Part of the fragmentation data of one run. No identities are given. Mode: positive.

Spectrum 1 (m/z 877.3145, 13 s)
masses: [362.0970, 533.1551, 204.0870, 363.0995, 366.1363, 533.6553, 138.0552, 703.2305, 702.7283, 534.1563]
heights: [999, 225, 166, 97, 69, 62, 55, 49, 46, 42]

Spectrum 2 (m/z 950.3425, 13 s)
masses: [435.1254, 362.0992, 439.1460, 305.0726, 168.0649, 204.0867, 609.6979, 436.1299, 512.1988, 610.2010]
heights: [999, 548, 483, 151, 148, 144, 141, 136, 126, 107]

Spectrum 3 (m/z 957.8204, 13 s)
masses: [447.1355, 381.0820, 617.6885, 618.1917, 184.0742, 374.1071, 446.1474, 370.0814, 204.0871, 275.0868]
heights: [999, 344, 340, 291, 245, 213, 207, 200, 185, 135]

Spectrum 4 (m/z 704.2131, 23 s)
masses: [365.1051, 362.0964, 163.0600, 366.1083, 325.1132, 353.0920, 145.0493, 272.0659, 363.0996, 281.0686]
heights: [999, 300, 128, 66, 49, 44, 41, 28, 28, 23]

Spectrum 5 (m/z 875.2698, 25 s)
masses: [362.0963, 533.1550, 363.0990, 353.0904, 533.6551, 534.1567]
heights: [999, 119, 97, 46, 42, 21]

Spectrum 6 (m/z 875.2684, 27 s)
masses: [362.0962, 533.1529, 363.0999, 353.0916, 533.6548]
heights: [999, 108, 76, 44, 37]

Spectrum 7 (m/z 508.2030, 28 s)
masses: [120.0815, 166.0856, 365.1061, 121.0843, 167.0939, 145.0483, 149.0611, 127.0370, 131.0466, 168.0641]
heights: [999, 866, 152, 117, 112, 95, 84, 62, 45, 32]

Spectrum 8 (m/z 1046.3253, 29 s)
masses: [362.0963, 533.1541, 533.6539, 365.1077, 363.1019, 325.1146, 163.0601, 534.1564, 204.0851, 343.1215]
heights: [999, 407, 184, 147, 83, 73, 67, 62, 39, 35]

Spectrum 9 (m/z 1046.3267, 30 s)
masses: [362.0970, 533.1538, 365.1051, 533.6551, 363.1003, 343.1225, 325.1137, 534.1534, 163.0589, 366.1390]
heights: [999, 411, 195, 164, 73, 68, 66, 51, 45, 27]

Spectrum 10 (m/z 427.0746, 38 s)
masses: [279.0383, 261.0297, 237.0300, 219.0175, 195.0011, 185.0105, 280.0431, 262.0293, 170.9974, 201.0075]
heights: [999, 444, 183, 180, 136, 125, 95, 91, 89, 84]

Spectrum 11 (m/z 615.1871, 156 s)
masses: [337.1044, 301.0727, 338.1038, 351.9800, 413.0215, 410.0342, 317.0365, 340.3530, 298.0291, 401.0433]
heights: [999, 234, 214, 70, 63, 63, 61, 58, 50, 50]

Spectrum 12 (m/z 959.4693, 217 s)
masses: [286.1763, 183.1488, 287.1798, 211.1454, 143.1177, 212.1451, 859.3971, 184.1524, 672.3855, 197.1301]
heights: [999, 212, 193, 139, 45, 44, 38, 27, 25, 25]

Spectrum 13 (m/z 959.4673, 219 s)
masses: [286.1759, 183.1499, 287.1772, 211.1435, 858.9080, 189.1197, 858.4061, 143.1169, 830.6353, 821.6526]
heights: [999, 499, 222, 191, 170, 157, 137, 135, 106, 85]

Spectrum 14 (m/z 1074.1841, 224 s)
masses: [286.1767, 211.1456, 183.1470, 287.1778, 812.3474, 979.4481, 940.1340, 385.2410, 189.1238, 274.1704]
heights: [999, 364, 167, 143, 127, 106, 101, 98, 78, 65]

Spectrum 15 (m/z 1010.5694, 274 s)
masses: [396.2231, 197.1283, 169.1340, 183.1490, 280.1667, 325.1888, 509.3066, 862.4733, 622.3936, 729.4000]
heights: [999, 803, 793, 772, 762, 739, 722, 631, 600, 547]

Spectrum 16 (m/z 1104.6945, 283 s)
masses: [226.1201, 1072.0619, 211.1433, 410.2407, 1071.5575, 566.3287, 340.1604, 245.1304, 578.2989, 453.2431]
heights: [999, 703, 622, 473, 462, 438, 411, 405, 394, 381]

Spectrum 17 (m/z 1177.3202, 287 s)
masses: [226.1203, 473.2387, 1072.0581, 1071.5549, 318.1453, 410.2431, 453.2509, 465.2160, 268.1653, 340.1648]
heights: [999, 487, 450, 427, 396, 363, 349, 340, 331, 326]

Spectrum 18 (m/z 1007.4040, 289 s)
masses: [226.1188, 410.2412, 211.1457, 268.1657, 473.2396, 217.1348, 584.3046, 245.1304, 183.1514, 340.1627]
heights: [999, 574, 573, 522, 509, 500, 499, 487, 471, 466]

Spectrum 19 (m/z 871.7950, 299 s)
masses: [226.1185, 211.1434, 183.1490, 198.1240, 136.0754, 227.1035, 340.1691, 323.1706, 233.1284, 245.1293]
heights: [999, 516, 392, 256, 220, 210, 176, 162, 160, 155]

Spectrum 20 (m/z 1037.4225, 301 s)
masses: [226.1175, 183.1489, 211.1432, 323.1696, 115.0867, 198.1257, 340.1611, 436.2557, 624.3691, 354.1778]
heights: [999, 532, 531, 250, 230, 225, 217, 205, 186, 183]

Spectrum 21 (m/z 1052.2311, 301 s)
masses: [226.1190, 211.1458, 436.2512, 136.0757, 183.1481, 453.2420, 354.1754, 323.1676, 226.1567, 324.2267]
heights: [999, 439, 309, 270, 245, 213, 191, 180, 177, 173]

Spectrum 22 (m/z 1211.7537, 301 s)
masses: [226.1187, 211.1441, 436.2554, 410.2359, 183.1471, 1143.6354, 282.1798, 354.1808, 473.2401, 367.2351]
heights: [999, 369, 230, 215, 199, 192, 189, 188, 185, 172]

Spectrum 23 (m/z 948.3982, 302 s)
masses: [226.1184, 211.1446, 183.1489, 198.1252, 323.1693, 453.2485, 245.1286, 340.1615, 233.1268, 169.1353]
heights: [999, 551, 445, 262, 203, 191, 188, 182, 168, 159]

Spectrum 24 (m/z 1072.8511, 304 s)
masses: [226.1188, 183.1492, 211.1443, 436.2544, 640.3710, 624.3651, 354.1755, 323.1700, 511.2862, 339.2021]
heights: [999, 504, 419, 290, 266, 256, 231, 218, 211, 193]

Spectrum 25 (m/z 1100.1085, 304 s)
masses: [226.1174, 211.1437, 183.1481, 436.2488, 197.1305, 323.1710, 169.0972, 198.1214, 354.1783, 946.5329]
heights: [999, 457, 440, 369, 302, 278, 247, 246, 228, 214]

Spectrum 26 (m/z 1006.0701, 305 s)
masses: [226.1183, 183.1488, 211.1439, 323.1707, 436.2535, 354.1767, 226.1535, 340.1600, 624.3681, 169.1323]
heights: [999, 639, 377, 311, 271, 257, 247, 217, 185, 178]

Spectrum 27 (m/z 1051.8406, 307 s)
masses: [226.1189, 183.1490, 203.1222, 624.3704, 436.2560, 323.1724, 211.1449, 197.1289, 198.1232, 697.3692]
heights: [999, 503, 438, 391, 330, 329, 312, 276, 265, 259]

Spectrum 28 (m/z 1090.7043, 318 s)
masses: [226.1201, 211.1441, 183.1528, 227.1212, 436.2631, 340.2024, 354.1770, 327.1641, 511.3012, 552.3068]
heights: [999, 569, 420, 326, 299, 297, 256, 219, 199, 197]

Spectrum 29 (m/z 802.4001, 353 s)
masses: [337.2732, 220.0362, 338.2780, 437.1958, 268.0648, 556.2939, 706.4092, 448.1236, 200.1721, 252.0657]
heights: [999, 261, 149, 115, 74, 61, 54, 54, 52, 51]

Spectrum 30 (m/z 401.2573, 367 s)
masses: [265.1324, 247.1230, 283.1438, 229.1109, 266.1357, 211.1002, 248.1255, 249.1559, 385.2776, 250.1573]
heights: [999, 560, 143, 137, 84, 74, 68, 51, 35, 21]

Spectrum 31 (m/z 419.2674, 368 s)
masses: [265.1334, 247.1226, 229.1118, 283.1418, 211.1010, 266.1358, 248.1234, 419.2733, 212.1051]
heights: [999, 650, 203, 149, 112, 93, 60, 23, 21]

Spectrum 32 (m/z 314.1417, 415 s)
masses: [275.1530, 293.1651, 257.1402, 276.1580, 239.1304, 149.0583, 105.0342, 253.0838, 269.0799, 291.1260]
heights: [999, 591, 269, 226, 201, 150, 137, 127, 120, 119]

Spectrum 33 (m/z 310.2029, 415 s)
masses: [275.1525, 293.1628, 239.1313, 257.1459, 219.1715, 265.1470, 240.1349, 183.0342, 109.1019, 127.9940]
heights: [999, 665, 399, 302, 214, 78, 75, 73, 71, 65]

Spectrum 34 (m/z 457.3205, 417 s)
masses: [275.1534, 293.1637, 257.1431, 276.1573, 239.1322, 277.1853, 311.1745, 294.1671, 258.1474, 277.1578]
heights: [999, 384, 230, 115, 107, 62, 52, 48, 34, 25]

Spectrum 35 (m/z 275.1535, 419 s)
masses: [275.1540, 257.1418, 239.1311, 240.1372, 258.1494, 153.8184, 233.1026, 109.0075, 188.0887, 241.1691]
heights: [999, 286, 264, 95, 74, 41, 22, 22, 21, 20]

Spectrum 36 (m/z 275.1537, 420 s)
masses: [275.1528, 239.1308, 257.1435, 241.1702, 273.1767, 258.1463, 225.1319, 193.0766, 191.0623, 137.0287]
heights: [999, 125, 115, 37, 25, 25, 24, 24, 21, 20]

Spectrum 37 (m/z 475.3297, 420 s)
masses: [275.1539, 293.1636, 257.1433, 239.1321, 276.1563, 294.1627, 258.1440, 311.1733, 275.2236, 277.1516]
heights: [999, 450, 134, 69, 63, 53, 53, 53, 32, 31]

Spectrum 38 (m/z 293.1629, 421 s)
masses: [275.1530, 293.1630, 257.1431, 239.1291, 276.1583, 258.1506, 240.1359, 277.2186, 162.0159, 259.1833]
heights: [999, 251, 205, 141, 115, 68, 63, 47, 33, 32]

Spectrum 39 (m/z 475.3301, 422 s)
masses: [275.1537, 293.1648, 257.1426, 239.1318, 276.1560, 258.1475, 341.2084, 240.1352, 294.1691, 311.1799]
heights: [999, 530, 280, 211, 202, 76, 70, 59, 45, 45]

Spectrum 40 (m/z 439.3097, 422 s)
masses: [275.1530, 293.1631, 257.1427, 239.1326, 276.1601, 294.1725, 311.1720, 277.1459, 167.9973, 307.1512]
heights: [999, 391, 217, 177, 125, 68, 58, 43, 33, 31]

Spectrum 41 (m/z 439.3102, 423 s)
masses: [275.1533, 293.1636, 257.1422, 276.1568, 295.1607, 239.1360, 351.1634, 275.2085, 311.1709, 291.2453]
heights: [999, 629, 367, 225, 65, 56, 53, 53, 53, 52]

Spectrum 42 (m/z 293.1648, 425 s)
masses: [275.1518, 293.1655, 257.1395, 239.1306, 276.1576, 107.0491, 194.0998, 241.0341, 132.9661, 165.0058]
heights: [999, 425, 298, 169, 137, 55, 47, 46, 42, 40]

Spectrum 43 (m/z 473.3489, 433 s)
masses: [303.1822, 223.0488, 359.2094, 217.1286, 377.2234, 322.2254, 285.1728, 167.0213, 267.1662, 226.1342]
heights: [999, 803, 648, 572, 511, 413, 327, 289, 191, 190]

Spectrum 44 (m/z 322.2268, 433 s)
masses: [303.1841, 167.0239, 285.1722, 149.0122, 223.0509, 267.1666, 131.0009, 304.1973, 112.0275, 217.1279]
heights: [999, 410, 331, 218, 172, 154, 149, 129, 69, 69]

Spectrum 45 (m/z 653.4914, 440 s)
masses: [325.2347, 351.2507, 352.2576, 194.1139, 326.2432, 315.1642, 311.1872, 369.1809, 101.0715, 645.3658]
heights: [999, 478, 180, 76, 65, 46, 36, 35, 34, 32]

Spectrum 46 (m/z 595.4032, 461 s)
masses: [335.1902, 317.1791, 336.1930, 318.1839, 337.1961, 301.2035]
heights: [999, 772, 190, 102, 30, 22]

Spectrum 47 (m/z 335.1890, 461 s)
masses: [335.1878, 317.1793, 189.0038, 318.1835, 174.9904, 157.0154, 170.9948, 140.9846, 166.9992, 213.0327]
heights: [999, 892, 209, 203, 201, 191, 189, 186, 156, 151]

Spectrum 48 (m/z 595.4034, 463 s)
masses: [335.1895, 317.1786, 336.1929, 318.1825, 301.1995, 353.2038, 354.2029]
heights: [999, 639, 172, 130, 32, 23, 22]

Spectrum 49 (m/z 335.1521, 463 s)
masses: [317.1775, 140.9853, 189.0043, 174.9876, 130.9989, 318.1847, 153.9952, 168.9783, 170.9968, 146.9946]
heights: [999, 337, 308, 280, 249, 218, 199, 157, 157, 144]

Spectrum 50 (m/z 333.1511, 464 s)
masses: [317.1794, 331.2208, 318.1923, 185.0113, 189.0072, 149.0611, 157.0151, 331.1411, 191.0105, 131.0065]
heights: [999, 162, 161, 153, 146, 145, 133, 117, 107, 105]

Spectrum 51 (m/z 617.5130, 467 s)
masses: [617.5132, 184.0755, 540.0064, 341.1792, 475.9901, 351.9578, 339.2917, 393.9678, 477.9916, 558.0287]
heights: [999, 721, 457, 392, 295, 238, 229, 228, 180, 150]

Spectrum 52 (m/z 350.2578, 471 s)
masses: [331.2162, 223.0502, 313.2053, 149.0117, 131.0001, 167.0223, 332.2215, 313.2729, 295.1972, 314.2058]
heights: [999, 702, 536, 390, 343, 338, 218, 198, 178, 150]

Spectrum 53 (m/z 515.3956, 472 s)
masses: [223.0493, 331.2174, 231.1429, 112.0309, 350.2558, 387.2434, 313.2092, 332.2193, 121.0330, 232.1489]
heights: [999, 540, 396, 374, 272, 222, 135, 129, 109, 90]

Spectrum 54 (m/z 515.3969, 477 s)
masses: [331.2164, 350.2574, 231.1415, 223.0500, 387.2428, 313.2086, 405.2507, 350.7624, 112.0284, 149.0115]
heights: [999, 821, 654, 600, 595, 463, 356, 312, 291, 271]

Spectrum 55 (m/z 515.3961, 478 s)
masses: [331.2156, 223.0506, 231.1443, 350.2581, 387.2430, 313.2045, 405.2505, 295.1926, 350.7556, 131.0023]
heights: [999, 720, 538, 468, 447, 327, 274, 202, 197, 196]

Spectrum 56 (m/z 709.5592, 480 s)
masses: [353.2662, 379.2820, 380.2845, 354.2703, 355.2694, 376.2751]
heights: [999, 832, 181, 168, 42, 27]

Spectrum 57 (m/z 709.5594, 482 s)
masses: [353.2666, 379.2827, 354.2692, 380.2869, 355.2721, 363.2608, 381.2880]
heights: [999, 767, 249, 131, 41, 25, 21]

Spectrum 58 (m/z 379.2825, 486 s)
masses: [379.2844, 232.0777, 319.1900, 170.9935, 142.9845, 197.0079, 205.0520, 339.2212, 243.0527, 345.1431]
heights: [999, 103, 79, 66, 64, 61, 59, 55, 54, 53]

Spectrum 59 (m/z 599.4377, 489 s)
masses: [337.2053, 319.1967, 338.2074, 355.2143, 321.2234, 339.2403, 320.1914, 356.2136, 381.1778]
heights: [999, 282, 222, 218, 52, 46, 29, 27, 21]

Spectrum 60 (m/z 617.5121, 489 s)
masses: [617.5128, 335.1689, 337.1684, 540.0065, 334.1766, 333.1512, 189.0071, 225.0458, 353.1783, 336.1673]
heights: [999, 392, 314, 158, 126, 113, 105, 96, 92, 90]

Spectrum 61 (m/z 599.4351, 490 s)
masses: [337.2057, 319.1953, 338.2074, 355.2159, 320.1949, 356.2191, 321.2238, 339.2372, 357.2589]
heights: [999, 241, 184, 127, 46, 38, 38, 33, 29]

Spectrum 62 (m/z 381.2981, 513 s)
masses: [185.0110, 189.0061, 199.0276, 203.0214, 174.9895, 131.0025, 157.0158, 170.9964, 153.0208, 205.0199]
heights: [999, 956, 742, 683, 620, 537, 535, 506, 430, 386]

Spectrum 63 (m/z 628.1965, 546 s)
masses: [355.0714, 223.0648, 299.0612, 359.0326, 356.0716, 285.0092, 225.0447, 357.0677, 267.0022, 281.0522]
heights: [999, 499, 472, 282, 278, 228, 150, 144, 138, 122]

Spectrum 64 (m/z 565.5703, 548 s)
masses: [282.2821, 310.3105, 309.3266, 283.2795, 311.3130, 327.3381, 299.3097, 281.2932, 159.1182, 145.1003]
heights: [999, 850, 353, 342, 329, 269, 183, 91, 64, 55]

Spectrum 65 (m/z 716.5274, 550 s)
masses: [575.5033, 576.5091, 184.0724, 505.3425, 239.2393, 115.0763, 282.2865, 577.5073, 125.0080, 692.0294]
heights: [999, 347, 132, 132, 122, 96, 83, 83, 81, 72]

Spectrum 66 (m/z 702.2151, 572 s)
masses: [355.0708, 184.0746, 359.0298, 299.0620, 285.0111, 223.0637, 356.0722, 225.0453, 371.1024, 300.0606]
heights: [999, 690, 620, 570, 385, 338, 337, 290, 201, 193]

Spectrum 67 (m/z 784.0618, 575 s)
masses: [184.0729, 617.5115, 117.0922, 447.2960, 505.3284, 389.2552, 313.2089, 563.3743, 679.4589, 680.4636]
heights: [999, 349, 298, 252, 252, 222, 204, 164, 149, 139]

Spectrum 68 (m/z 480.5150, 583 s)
masses: [480.5179, 254.0522, 83.0873, 198.1904, 226.1773, 227.9188, 478.3901, 267.2459, 282.2872, 387.4181]
heights: [999, 102, 91, 88, 74, 73, 71, 69, 67, 63]

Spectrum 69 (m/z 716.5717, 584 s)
masses: [264.2687, 265.2737, 576.5046, 518.4983, 252.2714, 282.2853, 236.2398, 575.5043, 713.4445, 247.2486]
heights: [999, 194, 190, 179, 164, 126, 99, 96, 93, 88]

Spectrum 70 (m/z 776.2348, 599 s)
masses: [355.0715, 359.0336, 299.0609, 356.0723, 223.0640, 429.0901, 373.0925, 371.1017, 357.0650, 360.0309]
heights: [999, 554, 535, 410, 285, 246, 217, 202, 183, 154]

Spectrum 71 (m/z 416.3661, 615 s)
masses: [151.0760, 191.1072, 416.3658, 152.0789, 150.0685, 123.0834, 192.1119, 122.0749, 164.0826, 163.0725]
heights: [999, 323, 252, 130, 127, 57, 52, 48, 35, 33]

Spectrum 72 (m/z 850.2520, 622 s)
masses: [355.0699, 371.1029, 359.0324, 429.0905, 356.0716, 299.0609, 223.0666, 357.0682, 285.0072, 300.0637]
heights: [999, 498, 406, 320, 283, 264, 221, 194, 159, 154]

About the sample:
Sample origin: Homo sapiens
Mass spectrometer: maXis
Study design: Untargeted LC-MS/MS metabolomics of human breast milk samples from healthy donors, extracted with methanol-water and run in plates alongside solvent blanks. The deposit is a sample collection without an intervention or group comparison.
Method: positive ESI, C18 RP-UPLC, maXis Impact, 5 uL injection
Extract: methanol-water (4:1)
Clinical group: healthy
Material: breast milk
